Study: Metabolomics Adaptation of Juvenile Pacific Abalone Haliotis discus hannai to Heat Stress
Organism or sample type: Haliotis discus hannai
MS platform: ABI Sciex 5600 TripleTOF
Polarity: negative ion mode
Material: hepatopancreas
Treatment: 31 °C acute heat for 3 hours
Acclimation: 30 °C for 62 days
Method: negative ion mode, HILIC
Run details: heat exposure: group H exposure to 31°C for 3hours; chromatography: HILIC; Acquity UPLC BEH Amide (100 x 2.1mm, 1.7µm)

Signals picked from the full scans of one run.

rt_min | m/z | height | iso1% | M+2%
0.75 | 588.294 | 1.2e4 | - | -
0.75 | 159.008 | 8.2e3 | - | -
0.75 | 497.273 | 7.8e3 | - | -
0.75 | 405.060 | 5.7e3 | - | -
0.75 | 623.283 | 4.6e3 | - | -
0.75 | 263.001 | 4.5e3 | - | -
0.75 | 344.075 | 4.0e3 | - | -
0.76 | 360.213 | 1.5e4 | - | -
0.76 | 693.506 | 1.5e4 | - | -
0.76 | 190.026 | 1.5e4 | - | -
0.76 | 719.518 | 9.2e3 | - | -
0.76 | 569.272 | 8.7e3 | - | -
0.76 | 233.166 | 7.7e3 | - | -
0.76 | 228.005 | 6.1e3 | - | -
0.77 | 349.290 | 1.4e4 | - | -
0.77 | 220.020 | 1.1e4 | - | -
0.77 | 259.947 | 7.8e3 | - | -
0.77 | 144.053 | 7.0e3 | - | -
0.77 | 561.244 | 6.9e3 | - | -
0.77 | 312.185 | 5.9e3 | - | -
0.77 | 605.484 | 5.5e3 | - | -
0.78 | 278.063 | 1.5e4 | - | -
0.78 | 313.194 | 1.3e4 | - | -
0.78 | 307.205 | 1.0e4 | - | -
0.78 | 285.196 | 8.1e3 | - | -
0.78 | 352.041 | 2.7e3 | - | -
0.79 | 299.048 | 1.3e4 | - | -
0.79 | 363.269 | 1.1e4 | - | -
0.79 | 128.668 | 9.7e3 | - | -
0.79 | 287.180 | 8.2e3 | - | -
0.79 | 351.235 | 5.8e3 | - | -
0.79 | 259.180 | 4.6e3 | - | -
0.79 | 174.030 | 4.5e3 | - | -
0.79 | 585.265 | 4.1e3 | - | -
0.79 | 258.056 | 3.9e3 | - | -
0.79 | 548.265 | 2.9e3 | - | -
0.79 | 235.144 | 2.5e3 | - | -
0.80 | 85.032 | 1.2e4 | - | -
0.80 | 369.244 | 1.1e4 | - | -
0.80 | 206.022 | 8.0e3 | - | -
0.80 | 162.030 | 5.6e3 | - | -
0.80 | 427.290 | 5.6e3 | - | -
0.80 | 178.058 | 4.6e3 | - | -
0.80 | 275.032 | 4.5e3 | - | -
0.80 | 528.330 | 4.4e3 | - | -
0.80 | 413.186 | 4.3e3 | - | -
0.80 | 272.032 | 2.8e3 | - | -
0.81 | 546.249 | 7.9e3 | - | -
0.81 | 451.349 | 5.7e3 | 22 | -
0.81 | 575.337 | 3.3e3 | - | -
0.81 | 125.934 | 3.0e3 | - | -
0.81 | 234.092 | 2.0e3 | - | -
0.82 | 514.348 | 7.4e3 | - | -
0.82 | 820.630 | 6.6e3 | - | -
0.82 | 112.959 | 6.6e3 | - | -
0.82 | 201.096 | 6.2e3 | - | -
0.82 | 487.329 | 5.4e3 | - | -
0.82 | 536.228 | 5.3e3 | - | -
0.82 | 572.339 | 4.8e3 | - | -
0.82 | 211.065 | 3.0e3 | - | -
0.82 | 214.154 | 2.9e3 | - | -
0.82 | 214.044 | 2.5e3 | - | -
0.82 | 270.193 | 1.8e3 | - | -
0.82 | 261.150 | 1.7e3 | - | -
0.83 | 73.032 | 5.5e3 | - | -
0.83 | 233.164 | 5.1e3 | - | -
0.83 | 306.095 | 4.2e3 | - | -
0.83 | 344.079 | 3.7e3 | - | -
0.83 | 442.140 | 3.6e3 | - | -
0.83 | 179.043 | 3.5e3 | - | -
0.83 | 577.335 | 3.5e3 | - | -
0.83 | 176.028 | 3.2e3 | - | -
0.83 | 371.056 | 3.1e3 | - | -
0.83 | 247.037 | 2.8e3 | - | -
0.83 | 152.009 | 1.6e3 | - | -
0.83 | 60.995 | 1.6e3 | - | -
0.83 | 197.092 | 1.4e3 | - | -
0.84 | 250.156 | 3.9e3 | - | -
0.84 | 245.034 | 2.4e3 | - | -
0.84 | 115.082 | 1.8e3 | - | -
0.84 | 181.999 | 1.6e3 | - | -
0.85 | 241.084 | 1.2e4 | - | -
0.85 | 195.016 | 9.1e3 | - | -
0.85 | 297.165 | 7.5e3 | - | -
0.85 | 675.282 | 6.3e3 | - | -
0.85 | 75.965 | 5.2e3 | - | -
0.85 | 191.058 | 4.8e3 | - | -
0.85 | 489.186 | 4.5e3 | - | -
0.85 | 165.048 | 4.4e3 | - | -
0.85 | 137.033 | 4.1e3 | - | -
0.85 | 320.127 | 3.8e3 | - | -
0.85 | 280.076 | 3.4e3 | - | -
0.85 | 204.963 | 3.0e3 | - | -
0.85 | 256.051 | 2.8e3 | - | -
0.85 | 419.142 | 2.8e3 | - | -
0.85 | 254.994 | 2.6e3 | - | -
0.85 | 213.016 | 2.6e3 | - | -
0.85 | 119.022 | 2.6e3 | - | -
0.85 | 395.094 | 2.5e3 | - | -
0.85 | 240.007 | 2.0e3 | - | -
